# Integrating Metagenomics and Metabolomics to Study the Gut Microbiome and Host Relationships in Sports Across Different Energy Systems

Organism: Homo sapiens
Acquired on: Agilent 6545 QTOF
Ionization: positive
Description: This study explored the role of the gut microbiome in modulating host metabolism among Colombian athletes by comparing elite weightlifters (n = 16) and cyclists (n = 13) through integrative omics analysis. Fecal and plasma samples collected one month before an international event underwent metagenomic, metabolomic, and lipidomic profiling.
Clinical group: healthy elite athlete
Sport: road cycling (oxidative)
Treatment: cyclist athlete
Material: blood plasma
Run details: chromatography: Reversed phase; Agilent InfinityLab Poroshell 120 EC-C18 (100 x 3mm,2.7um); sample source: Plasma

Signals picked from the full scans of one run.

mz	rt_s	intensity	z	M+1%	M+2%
209.154	616	1.3e3	-	-	-
282.280	619	2.8e3	-	-	-
512.336	620	4.0e3	-	-	-
194.118	621	4.2e3	-	-	-
476.277	621	3.0e3	-	-	-
77.941	622	3.3e3	-	-	-
480.309	622	2.8e3	-	-	-
121.039	623	1.4e3	-	-	-
500.278	624	5.4e3	-	-	-
540.307	624	4.0e3	-	-	-
382.272	624	3.9e3	-	-	-
516.308	624	2.4e3	-	-	-
492.310	625	1.7e3	-	-	-
265.180	625	1.5e3	-	-	-
482.325	626	3.3e3	-	-	-
242.285	626	2.0e3	-	-	-
315.196	626	1.5e3	-	-	-
67.998	626	1.4e3	-	-	-
297.185	626	1.4e3	-	-	-
104.107	627	4.2e3	-	-	-
564.306	627	4.0e3	-	-	-
416.337	627	1.3e3	-	-	-
298.311	628	4.2e3	-	-	-
77.039	629	4.1e3	-	-	-
119.087	629	2.6e3	-	-	-
476.276	629	1.9e3	1	50	-
106.086	629	1.9e3	-	-	-
105.045	629	1.8e3	-	-	-
415.211	629	1.4e3	-	-	-
255.138	630	3.5e3	-	-	-
314.306	630	2.3e3	-	-	-
300.290	631	2.8e3	-	-	-
272.295	631	6.5e3	-	-	-
360.347	631	6.4e3	1	26	-
509.334	631	3.6e3	-	-	-
540.306	631	3.3e3	-	-	-
135.117	631	1.5e3	-	-	-
158.154	631	1.4e3	-	-	-
256.300	632	7.6e3	1	24	-
454.330	632	2.3e3	-	-	-
151.039	632	2.2e3	-	-	-
229.086	632	2.0e3	-	-	-
339.269	632	1.3e3	-	-	-
271.322	632	1.3e3	-	-	-
102.946	632	1.2e3	-	-	-
332.316	633	2.5e3	-	-	-
109.101	633	1.5e3	-	-	-
212.238	634	9.1e3	1	13	-
305.118	634	6.8e3	1	24	-
452.278	634	5.3e3	1	26	-
121.072	634	1.3e3	-	-	-
106.942	635	1.6e3	-	-	-
422.327	636	4.5e3	1	30	-
344.279	636	2.0e3	-	-	-
242.285	636	1.4e3	-	-	-
466.352	636	1.3e3	-	-	-
476.313	637	2.6e3	-	-	-
614.272	637	1.4e3	-	-	-
585.270	638	7.7e3	1	36	-
584.264	638	5.6e3	-	-	-
593.242	638	4.9e3	1	51	-
632.276	638	4.7e3	1	27	-
536.294	638	4.5e3	1	29	-
583.213	638	4.1e3	1	49	35
532.282	638	4.0e3	1	40	-
344.317	638	3.4e3	-	-	-
661.229	638	2.6e3	1	41	-
651.202	638	2.5e3	-	-	-
548.246	638	2.5e3	-	-	-
604.281	638	2.5e3	-	-	-
235.206	638	2.0e3	-	-	-
457.232	638	1.8e3	-	-	-
641.173	638	1.7e3	1	56	-
324.218	638	1.6e3	-	-	-
839.326	638	1.4e3	-	-	-
562.301	638	1.3e3	-	-	-
504.307	639	2.5e3	-	-	-
536.291	639	2.2e3	-	-	-
361.275	639	1.6e3	-	-	-
281.052	640	4.4e3	-	-	-
223.064	640	4.0e3	-	-	-
225.043	640	3.2e3	-	-	-
282.053	640	1.5e3	-	-	-
93.956	641	1.3e3	-	-	-
422.328	642	2.6e3	-	-	-
544.341	643	3.1e3	1	41	-
105.033	643	2.4e3	-	-	-
314.306	644	8.7e3	1	20	-
286.311	644	1.9e3	-	-	-
457.333	644	1.4e3	-	-	-
296.295	645	4.6e3	-	-	-
107.049	645	4.4e3	-	-	-
412.322	645	3.0e3	-	-	-
413.325	645	1.7e3	-	-	-
492.308	645	1.6e3	-	-	-
112.100	645	1.4e3	-	-	-
257.227	647	1.5e3	-	-	-
75.946	648	5.8e3	-	-	-
346.008	648	1.8e3	-	-	-
398.327	650	8.3e3	1	26	-
